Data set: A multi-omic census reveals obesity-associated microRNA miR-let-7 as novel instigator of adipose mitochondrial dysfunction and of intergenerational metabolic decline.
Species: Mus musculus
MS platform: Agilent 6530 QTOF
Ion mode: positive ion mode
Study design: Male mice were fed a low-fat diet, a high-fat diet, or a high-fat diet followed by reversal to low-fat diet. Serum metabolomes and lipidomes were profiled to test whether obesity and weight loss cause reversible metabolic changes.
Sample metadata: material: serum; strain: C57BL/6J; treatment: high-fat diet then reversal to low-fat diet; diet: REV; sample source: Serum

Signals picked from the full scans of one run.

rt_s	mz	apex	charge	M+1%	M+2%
317	1000.002	2.3e3	2	87	-
317	1005.753	8.2e2	-	-	-
319	719.243	1.0e3	-	-	-
319	221.081	7.4e2	-	-	-
319	330.131	7.1e2	-	-	-
320	182.985	7.4e2	-	-	-
320	741.286	2.6e3	-	-	-
320	308.151	8.1e2	-	-	-
321	158.002	1.1e3	-	-	-
321	395.153	7.9e2	-	-	-
321	747.351	4.2e3	-	-	-
322	382.697	1.9e3	-	-	-
322	385.173	1.6e3	2	33	-
322	165.090	1.3e3	-	-	-
322	785.313	1.1e3	-	-	-
322	185.114	6.8e2	-	-	-
322	200.128	2.6e3	-	-	-
322	89.060	1.9e3	-	-	-
322	246.242	1.9e3	-	-	-
322	95.050	1.0e3	-	-	-
323	813.364	2.0e3	-	-	-
323	404.710	2.9e3	2	33	-
323	808.410	2.4e3	1	47	-
323	143.036	1.3e3	-	-	-
323	116.071	1.6e3	-	-	-
323	439.174	1.3e3	-	-	-
323	407.186	1.1e3	-	-	-
323	121.169	7.4e2	-	-	-
324	346.126	1.7e3	-	-	-
324	89.508	8.5e2	-	-	-
324	852.431	7.1e2	-	-	-
324	572.256	9.8e2	-	-	-
324	427.224	8.6e2	-	-	-
325	252.155	2.9e3	-	-	-
325	230.175	2.3e3	-	-	-
325	594.230	7.5e2	-	-	-
325	140.068	7.1e2	-	-	-
325	122.054	2.4e3	-	-	-
325	212.163	1.4e3	-	-	-
325	97.969	7.3e2	-	-	-
325	98.983	7.7e2	-	-	-
326	114.066	1.4e3	-	-	-
326	141.028	1.3e3	-	-	-
326	89.060	2.6e3	-	-	-
326	183.099	1.3e3	-	-	-
326	272.187	9.1e2	-	-	-
327	139.075	1.2e3	-	-	-
327	327.051	8.9e2	-	-	-
327	133.040	7.7e2	-	-	-
327	103.052	7.1e2	-	-	-
327	171.140	7.6e2	-	-	-
327	571.252	1.3e3	-	-	-
328	274.184	1.9e3	-	-	-
328	439.176	1.0e3	-	-	-
328	615.278	7.7e2	-	-	-
328	125.986	9.0e2	-	-	-
328	585.273	1.9e3	-	-	-
328	844.926	1.2e3	-	-	-
328	164.027	6.7e2	-	-	-
329	304.027	2.1e3	-	-	-
329	345.049	7.1e2	-	-	-
329	793.339	2.1e3	1	34	-
329	147.080	1.6e3	-	-	-
329	166.092	1.1e3	-	-	-
330	147.078	1.3e3	-	-	-
330	122.060	2.6e3	-	-	-
331	258.132	3.7e3	-	-	-
331	202.143	3.0e3	-	-	-
331	182.986	9.0e2	-	-	-
331	314.210	6.8e2	-	-	-
331	241.108	1.9e3	-	-	-
331	205.085	1.7e3	-	-	-
331	177.096	2.3e3	-	-	-
332	166.094	8.7e2	-	-	-
332	93.070	8.6e2	-	-	-
332	209.117	3.1e3	-	-	-
332	89.060	2.2e3	-	-	-
332	190.086	1.8e3	-	-	-
332	105.044	8.7e2	-	-	-
333	207.066	2.0e3	-	-	-
333	200.235	1.2e3	-	-	-
333	103.054	9.7e2	-	-	-
333	639.222	7.7e2	-	-	-
334	221.083	3.5e3	-	-	-
334	667.270	2.3e3	-	-	-
334	121.140	1.8e3	-	-	-
334	177.110	1.2e3	-	-	-
335	346.187	3.6e3	1	20	-
335	351.141	2.7e3	1	15	-
335	125.987	9.1e2	-	-	-
337	390.212	3.3e3	-	-	-
337	395.164	2.3e3	1	23	-
337	535.309	3.4e3	1	32	-
337	242.282	6.7e2	-	-	-
337	579.337	1.3e3	-	-	-
337	316.183	8.3e2	-	-	-
338	617.292	2.4e3	1	35	-
338	439.193	1.8e3	-	-	-
338	434.242	2.4e3	-	-	-
338	358.127	2.4e3	-	-	-
338	645.344	2.2e3	-	-	-
338	478.262	2.1e3	-	-	-
338	684.417	3.2e3	1	40	-
338	158.003	8.6e2	-	-	-
338	689.375	7.1e2	-	-	-
339	249.111	1.9e3	-	-	-
339	483.216	1.4e3	-	-	-
339	217.089	1.1e3	-	-	-
339	267.173	1.1e3	-	-	-
339	277.139	9.5e2	-	-	-
339	235.097	2.3e3	-	-	-
339	249.108	2.0e3	-	-	-
339	285.130	7.7e2	-	-	-
339	522.289	1.5e3	1	47	-
339	227.127	1.1e3	-	-	-
339	566.318	8.8e2	-	-	-
339	571.248	6.9e2	-	-	-
340	191.104	2.4e3	1	14	-
340	109.100	1.1e3	-	-	-
340	367.175	9.7e2	-	-	-
340	169.122	2.0e3	-	-	-
340	202.142	9.7e2	-	-	-
340	451.195	8.9e2	-	-	-
340	353.136	7.0e2	-	-	-
341	141.958	2.7e3	-	-	-
341	130.049	7.9e2	-	-	-
341	314.302	1.0e3	-	-	-
341	158.961	7.5e2	-	-	-
341	149.023	1.7e3	-	-	-
342	277.143	1.0e3	-	-	-
343	373.272	2.3e3	-	-	-
343	230.248	2.7e3	-	-	-
344	237.050	7.6e2	-	-	-
344	290.268	4.2e3	-	-	-
344	224.129	8.4e2	-	-	-
344	147.078	1.1e3	-	-	-
344	456.332	9.0e2	-	-	-
345	377.233	9.7e2	-	-	-
345	943.994	9.6e2	-	-	-
345	223.989	7.8e2	-	-	-
345	342.171	8.6e2	-	-	-
345	158.002	6.7e2	-	-	-
345	136.049	1.1e3	-	-	-
345	244.153	8.0e2	-	-	-
346	89.507	1.6e3	-	-	-
346	437.180	1.1e3	-	-	-
346	61.007	7.2e2	-	-	-
347	320.186	2.6e3	-	-	-
347	425.211	7.3e2	-	-	-
348	441.295	1.0e3	-	-	-
348	182.984	1.7e3	-	-	-
348	200.237	1.7e3	-	-	-
348	125.986	1.3e3	-	-	-
350	136.052	1.1e3	-	-	-
350	249.115	1.1e3	-	-	-
350	223.167	9.2e2	-	-	-
350	121.172	1.1e3	-	-	-
351	185.115	7.8e2	-	-	-
351	425.216	7.3e2	-	-	-
351	272.260	2.3e3	1	18	-
351	140.068	2.1e3	-	-	-
351	276.159	1.9e3	-	-	-
351	327.097	1.5e3	-	-	-
351	175.074	8.4e2	-	-	-
351	249.111	1.1e3	-	-	-
351	924.017	6.8e2	-	-	-
352	214.251	1.9e3	-	-	-
352	391.283	1.2e3	-	-	-
352	371.120	6.7e2	-	-	-
352	381.244	1.9e3	-	-	-
353	410.195	8.2e2	-	-	-
353	293.141	1.3e3	1	23	-
353	223.987	6.9e2	-	-	-
354	515.146	8.2e2	-	-	-
354	471.178	1.3e3	-	-	-
354	81.520	7.8e2	-	-	-
355	381.187	1.2e3	-	-	-
355	684.161	8.3e2	-	-	-
355	451.195	1.2e3	-	-	-
356	353.228	1.0e3	-	-	-
356	352.225	2.4e3	-	-	-
357	249.107	8.0e2	-	-	-
357	575.142	7.9e2	-	-	-
357	98.985	7.6e2	-	-	-
357	337.172	6.9e2	-	-	-
358	274.145	3.3e3	1	25	-
358	274.192	1.6e3	-	-	-
358	276.161	1.1e3	-	-	-
358	515.203	1.7e3	1	24	-
358	293.139	1.1e3	-	-	-
358	274.269	7.4e2	-	-	-
358	121.170	1.2e3	-	-	-
358	537.185	1.1e3	1	35	-
359	213.146	1.4e3	-	-	-
359	106.086	8.2e2	-	-	-
359	317.197	1.5e3	-	-	-
359	227.126	9.4e2	-	-	-
359	339.179	1.8e3	-	-	-
360	492.280	2.2e3	1	29	-
360	302.139	1.8e3	-	-	-
